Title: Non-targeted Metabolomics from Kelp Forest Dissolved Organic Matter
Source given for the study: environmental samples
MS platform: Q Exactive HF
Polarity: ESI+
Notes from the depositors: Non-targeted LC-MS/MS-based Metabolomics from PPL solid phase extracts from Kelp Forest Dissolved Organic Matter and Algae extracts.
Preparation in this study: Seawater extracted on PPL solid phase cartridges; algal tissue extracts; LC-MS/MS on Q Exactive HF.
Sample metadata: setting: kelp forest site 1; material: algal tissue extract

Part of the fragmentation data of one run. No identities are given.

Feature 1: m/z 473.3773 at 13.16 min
strong (>30%): 74.097 218.678
medium (5-30%): 53.101 65.879 103.889 126.507

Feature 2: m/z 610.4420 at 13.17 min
strong (>30%): 370.233 610.441
medium (5-30%): 74.097 120.004 356.218
weak (<5%): 62.982 144.001 282.280 299.302 370.194

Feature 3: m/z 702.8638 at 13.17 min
strong (>30%): 90.977 158.964 226.951
medium (5-30%): 362.926
weak (<5%): 89.060 108.002 303.307 303.340

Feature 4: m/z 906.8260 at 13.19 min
strong (>30%): 90.977 158.964 226.951
medium (5-30%): 294.938 362.927 430.910
weak (<5%): 306.057

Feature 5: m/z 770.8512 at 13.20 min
strong (>30%): 90.977 158.964 226.951
medium (5-30%): 294.938 362.926
weak (<5%): 74.097 239.096 303.308 303.345 673.667

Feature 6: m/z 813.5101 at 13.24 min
strong (>30%): 533.269 557.270 813.510
medium (5-30%): 62.982 104.993 116.993 160.982 279.045 301.211 325.211

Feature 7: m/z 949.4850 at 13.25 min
strong (>30%): 813.510
medium (5-30%): 104.993 116.993 160.982 279.045 303.303 303.343 325.213 533.270 557.272

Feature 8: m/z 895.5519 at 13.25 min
strong (>30%): 525.340 827.565
medium (5-30%): 85.029 259.078 299.070 543.294
weak (<5%): 91.039 91.949 95.086 97.029

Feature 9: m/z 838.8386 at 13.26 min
strong (>30%): 90.977 158.964 226.951
medium (5-30%): 219.752 362.926
weak (<5%): 74.097 294.939 303.329 430.912

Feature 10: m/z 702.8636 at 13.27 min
strong (>30%): 90.977 158.964 226.951
medium (5-30%): 362.926
weak (<5%): 294.940 303.322

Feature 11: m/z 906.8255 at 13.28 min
strong (>30%): 90.977 158.964 226.952
medium (5-30%): 362.926 430.912
weak (<5%): 222.068 237.020 719.805

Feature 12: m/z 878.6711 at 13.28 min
strong (>30%): 74.097
medium (5-30%): 74.034 90.977 129.988 158.965 179.024 224.963 226.952 265.963 783.424

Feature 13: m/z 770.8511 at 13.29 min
strong (>30%): 90.977 158.964 226.951
medium (5-30%): 303.330 362.926
weak (<5%): 266.047 294.937 449.815

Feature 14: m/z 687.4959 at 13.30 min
strong (>30%): 687.496
medium (5-30%): 60.023 74.097 327.230 342.882 383.257 409.869 423.015

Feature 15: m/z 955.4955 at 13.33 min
strong (>30%): 751.533
medium (5-30%): 90.977 158.964 259.079 299.071 495.291 497.308 523.322 537.300 773.509

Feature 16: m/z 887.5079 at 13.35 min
strong (>30%): 751.533
medium (5-30%): 91.039 217.063 217.088 495.295 497.310 549.250 608.266 609.273 751.393

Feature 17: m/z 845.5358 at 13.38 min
strong (>30%): 777.548
medium (5-30%): 303.334 495.291 523.321 549.333
weak (<5%): 61.029 96.002 155.156 723.089 788.485

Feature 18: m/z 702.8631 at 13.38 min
strong (>30%): 90.977 158.964 226.951
medium (5-30%): 303.338
weak (<5%): 95.921 270.760 296.996 362.925 641.536 666.835

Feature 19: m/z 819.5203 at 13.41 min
strong (>30%): 751.533
medium (5-30%): 61.029 85.029 129.988 495.291 497.307
weak (<5%): 178.101 306.035 563.314 636.954

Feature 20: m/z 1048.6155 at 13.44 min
strong (>30%): 941.617
medium (5-30%): 405.137 523.325 659.360 685.378
weak (<5%): 85.029 303.318 347.095 497.307 779.568

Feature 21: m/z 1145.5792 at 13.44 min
strong (>30%): 941.616
medium (5-30%): 303.338 421.130 443.112 461.121 523.321 659.361 685.376 779.560
weak (<5%): 699.355

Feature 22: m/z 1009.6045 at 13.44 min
strong (>30%): 941.617
medium (5-30%): 405.137 523.324 659.361 685.377 779.566
weak (<5%): 85.029 91.039 347.096 497.309

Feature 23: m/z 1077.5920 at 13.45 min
strong (>30%): 941.616
medium (5-30%): 523.324 659.360 685.374 779.560
weak (<5%): 85.029 91.039 405.136 497.309 523.238

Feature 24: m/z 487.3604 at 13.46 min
strong (>30%): 487.362
medium (5-30%): 74.097 303.331
weak (<5%): 85.047 133.890 285.241

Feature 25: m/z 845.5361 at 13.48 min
strong (>30%): 777.549
medium (5-30%): 497.308 521.308
weak (<5%): 61.029 73.029 81.070 85.029 91.039 95.086 97.029

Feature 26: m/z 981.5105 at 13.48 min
strong (>30%): 777.548
medium (5-30%): 90.977 158.964 259.079 299.071 497.311 521.308 537.302 561.300 799.530

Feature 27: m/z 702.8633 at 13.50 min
strong (>30%): 90.977 158.964 226.952
medium (5-30%): 362.925
weak (<5%): 439.024 473.866

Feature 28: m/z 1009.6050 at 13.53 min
strong (>30%): 941.617
medium (5-30%): 405.136 523.324 659.361 685.377 779.567
weak (<5%): 85.029 97.029 347.094 497.309

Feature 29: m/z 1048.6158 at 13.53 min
strong (>30%): 941.617
medium (5-30%): 405.137 523.322 659.361 685.376 779.564
weak (<5%): 85.029 303.337 347.095 497.306

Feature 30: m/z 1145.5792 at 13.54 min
strong (>30%): 685.377 941.618
medium (5-30%): 421.134 443.113 497.309 523.320 659.361 779.567
weak (<5%): 347.095 699.349

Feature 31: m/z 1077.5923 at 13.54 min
strong (>30%): 941.617
medium (5-30%): 405.136 523.323 659.363 685.378 779.559
weak (<5%): 85.029 303.308 303.342 497.313

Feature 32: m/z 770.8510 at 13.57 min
strong (>30%): 90.977 158.964 226.952
medium (5-30%): 226.926 362.926
weak (<5%): 294.942 299.146 303.311 303.347 520.286

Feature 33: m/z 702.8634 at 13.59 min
strong (>30%): 90.977 158.964 226.952
weak (<5%): 132.824 294.938 362.926 390.798 414.741 584.967 675.464

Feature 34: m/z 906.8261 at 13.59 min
strong (>30%): 90.977 158.964 226.951
medium (5-30%): 294.938 362.926 430.912
weak (<5%): 272.086 308.961 540.246

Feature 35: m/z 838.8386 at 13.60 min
strong (>30%): 90.977 158.964 226.952
medium (5-30%): 219.094 294.939 362.925
weak (<5%): 86.097 137.870 303.320 430.914

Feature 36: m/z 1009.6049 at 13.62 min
strong (>30%): 941.618
medium (5-30%): 523.325 659.362 685.377 779.564
weak (<5%): 85.029 91.039 97.029 405.137 497.308

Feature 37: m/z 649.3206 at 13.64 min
strong (>30%): 649.322
medium (5-30%): 303.336 529.372
weak (<5%): 142.938 640.827

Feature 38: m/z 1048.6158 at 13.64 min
strong (>30%): 941.618
medium (5-30%): 523.321 659.358 685.377 779.563
weak (<5%): 85.029 303.313 303.347 497.304 941.406

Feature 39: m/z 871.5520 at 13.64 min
strong (>30%): 803.565
medium (5-30%): 497.308 547.323
weak (<5%): 61.029 73.029 81.071 85.029 91.039 95.086 97.029

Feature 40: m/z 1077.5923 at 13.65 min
strong (>30%): 941.616
medium (5-30%): 405.133 523.325 659.359 685.379 779.564 805.566
weak (<5%): 649.257 714.174 975.528

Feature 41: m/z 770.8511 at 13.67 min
strong (>30%): 90.977 158.964 226.952
medium (5-30%): 303.313 303.347 362.926
weak (<5%): 162.871 294.937 491.423 751.425

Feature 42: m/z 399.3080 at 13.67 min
strong (>30%): 399.310
medium (5-30%): 185.095 303.309 303.347
weak (<5%): 232.887

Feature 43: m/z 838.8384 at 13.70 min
strong (>30%): 90.977 158.964 226.951
medium (5-30%): 294.940 362.926
weak (<5%): 74.097 281.139

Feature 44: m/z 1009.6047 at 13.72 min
strong (>30%): 941.617
medium (5-30%): 497.309 523.327 659.361 685.377 779.554
weak (<5%): 91.040 97.029 405.138 805.562

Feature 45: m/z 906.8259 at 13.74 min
strong (>30%): 90.977 158.964 226.951
medium (5-30%): 294.939 362.927 430.914
weak (<5%): 100.061 201.135 272.028 337.894

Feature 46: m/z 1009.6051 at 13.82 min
strong (>30%): 941.616
medium (5-30%): 217.018 405.137 523.323 659.359 685.375 779.559
weak (<5%): 85.029 347.097 497.311

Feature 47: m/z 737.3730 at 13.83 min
strong (>30%): 737.372
medium (5-30%): 74.097 303.340 617.423
weak (<5%): 81.928 104.070 137.058 213.035 277.803 447.869

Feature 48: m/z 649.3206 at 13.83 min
strong (>30%): 649.316
medium (5-30%): 90.977 303.342 404.709 529.370
weak (<5%): 155.895 165.127 307.020 514.099 582.867

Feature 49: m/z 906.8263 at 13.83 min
strong (>30%): 90.977 158.964 226.952
medium (5-30%): 217.040 217.066 303.325 362.926 430.913
weak (<5%): 294.937 525.899

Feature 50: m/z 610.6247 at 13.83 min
strong (>30%): 282.279
medium (5-30%): 74.097 281.295 299.305 517.565 537.535
weak (<5%): 138.007 141.044 160.839

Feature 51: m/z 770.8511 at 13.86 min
strong (>30%): 90.977 158.964 226.951
medium (5-30%): 362.929
weak (<5%): 125.994 224.957 294.939

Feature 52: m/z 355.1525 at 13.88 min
strong (>30%): 142.939 355.153
medium (5-30%): 64.978 82.945 303.313
weak (<5%): 72.099 73.029 90.977 117.121 224.122

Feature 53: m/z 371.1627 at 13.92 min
strong (>30%): 371.162
medium (5-30%): 73.029 88.941
weak (<5%): 53.978 129.948

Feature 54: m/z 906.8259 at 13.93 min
strong (>30%): 90.977 158.964 226.951
medium (5-30%): 362.925 430.912
weak (<5%): 92.861 100.940 141.167 294.938

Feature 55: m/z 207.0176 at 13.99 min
strong (>30%): 115.964 133.975
medium (5-30%): 116.972 156.991 184.002
weak (<5%): 142.975 165.991

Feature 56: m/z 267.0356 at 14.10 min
strong (>30%): 73.047 91.058
medium (5-30%): 210.943 225.042 229.001 252.984 265.020 267.036

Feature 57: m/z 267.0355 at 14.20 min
strong (>30%): 73.047 91.058 229.001
medium (5-30%): 211.028 227.023 248.990 251.005 252.983 265.020 267.035

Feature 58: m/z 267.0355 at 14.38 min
strong (>30%): 73.047 91.058 229.002
medium (5-30%): 227.023 247.013 251.006 252.983 265.020 267.036
weak (<5%): 225.043

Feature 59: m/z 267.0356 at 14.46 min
strong (>30%): 73.047 91.058 229.001
medium (5-30%): 114.074 225.043 227.022 251.005 252.983 265.020 267.035

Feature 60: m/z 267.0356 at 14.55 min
strong (>30%): 73.047 91.058 229.002
medium (5-30%): 211.027 225.042 227.022 247.012 252.983 265.019 267.035

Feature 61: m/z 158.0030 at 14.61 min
strong (>30%): 97.008 106.992 125.003
medium (5-30%): 78.998 148.018
weak (<5%): 63.003 72.081 113.060 116.071

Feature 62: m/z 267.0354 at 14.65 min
strong (>30%): 73.047 91.058 229.002
medium (5-30%): 225.043 227.023 247.012 251.003 252.983 265.020 267.035

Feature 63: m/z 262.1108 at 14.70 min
strong (>30%): 73.047 91.058 239.095
medium (5-30%): 114.074 221.085
weak (<5%): 54.949 116.053 209.756

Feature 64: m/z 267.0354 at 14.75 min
strong (>30%): 73.047 91.058 229.001
medium (5-30%): 225.043 227.023 247.011 251.005 252.983 265.020 267.036

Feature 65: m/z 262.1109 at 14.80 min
strong (>30%): 73.047 91.058 239.095
medium (5-30%): 221.085
weak (<5%): 59.977 62.901 85.883

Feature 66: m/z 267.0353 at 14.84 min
strong (>30%): 73.047 91.058 229.001
medium (5-30%): 211.027 227.022 247.012 251.004 252.983 265.020 267.035

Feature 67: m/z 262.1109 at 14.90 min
strong (>30%): 73.047 91.058 239.095
medium (5-30%): 221.084
weak (<5%): 116.053 158.113 164.089 167.130 178.178 240.128

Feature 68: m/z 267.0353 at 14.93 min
strong (>30%): 73.047 91.058 229.002
medium (5-30%): 211.027 227.022 247.013 251.004 252.983 265.020 267.035

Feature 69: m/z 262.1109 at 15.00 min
strong (>30%): 73.047 91.058 239.095
medium (5-30%): 221.085
weak (<5%): 69.929 80.048 108.137 148.095 161.810 225.154

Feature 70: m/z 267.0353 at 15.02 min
strong (>30%): 73.047 91.058 229.001
medium (5-30%): 211.028 225.042 227.022 251.005 252.983 265.020 267.035

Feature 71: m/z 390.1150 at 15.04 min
strong (>30%): 283.030 285.046
medium (5-30%): 266.999 301.042
weak (<5%): 91.058 222.025 229.001 267.035 269.015 285.011

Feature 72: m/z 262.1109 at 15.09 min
strong (>30%): 73.047 91.058 239.095
medium (5-30%): 217.902 221.085
weak (<5%): 222.921 239.075

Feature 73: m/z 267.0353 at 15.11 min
strong (>30%): 73.047 91.058 229.001
medium (5-30%): 211.028 227.023 247.013 251.004 252.983 265.019 267.035

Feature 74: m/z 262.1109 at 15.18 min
strong (>30%): 73.047 91.058 239.095
medium (5-30%): 217.880 221.085 239.120
weak (<5%): 233.292

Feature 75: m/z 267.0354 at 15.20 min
strong (>30%): 73.047 91.058 229.001
medium (5-30%): 225.042 227.023 247.013 251.004 252.983 265.020 267.035

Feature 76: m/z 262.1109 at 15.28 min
strong (>30%): 73.047 91.058 239.095
medium (5-30%): 217.890 221.084
weak (<5%): 81.103 252.750

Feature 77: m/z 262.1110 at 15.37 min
strong (>30%): 73.047 91.058 239.095
medium (5-30%): 217.891 221.085
weak (<5%): 153.882

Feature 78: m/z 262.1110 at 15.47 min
strong (>30%): 73.047 91.058 239.095
medium (5-30%): 217.898 221.085
weak (<5%): 101.983 114.074 116.053 199.023 239.067

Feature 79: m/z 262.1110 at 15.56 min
strong (>30%): 73.047 91.058 239.095
medium (5-30%): 217.893 221.085
weak (<5%): 101.053 114.074 178.953 209.216 239.068

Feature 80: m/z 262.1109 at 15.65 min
strong (>30%): 73.047 91.058 239.095
medium (5-30%): 217.902 221.084
weak (<5%): 93.038 114.074 239.067

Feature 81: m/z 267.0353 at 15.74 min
strong (>30%): 73.047 91.058 229.001 252.983
medium (5-30%): 211.027 225.043 227.023 251.003 265.020 267.035

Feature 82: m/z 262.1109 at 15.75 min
strong (>30%): 73.047 91.058 239.095
medium (5-30%): 217.894 221.084
weak (<5%): 54.995 106.898 110.129 239.067 239.123

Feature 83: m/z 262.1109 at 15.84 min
strong (>30%): 73.047 91.058 239.095
medium (5-30%): 221.084
weak (<5%): 133.874 146.145

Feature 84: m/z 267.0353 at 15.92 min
strong (>30%): 73.047 91.058 229.002
medium (5-30%): 211.027 227.022 247.011 251.004 252.983 265.020 267.035

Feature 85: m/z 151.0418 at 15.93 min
strong (>30%): 67.055 69.058 81.070 93.055 95.049 95.086 100.936 105.070 109.065 151.041

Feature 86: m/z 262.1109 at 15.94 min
strong (>30%): 73.047 91.058 239.095
medium (5-30%): 221.084
weak (<5%): 216.205

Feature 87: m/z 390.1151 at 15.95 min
strong (>30%): 283.031 285.046
medium (5-30%): 60.058 101.077 138.087 217.895 267.000 301.041 303.345
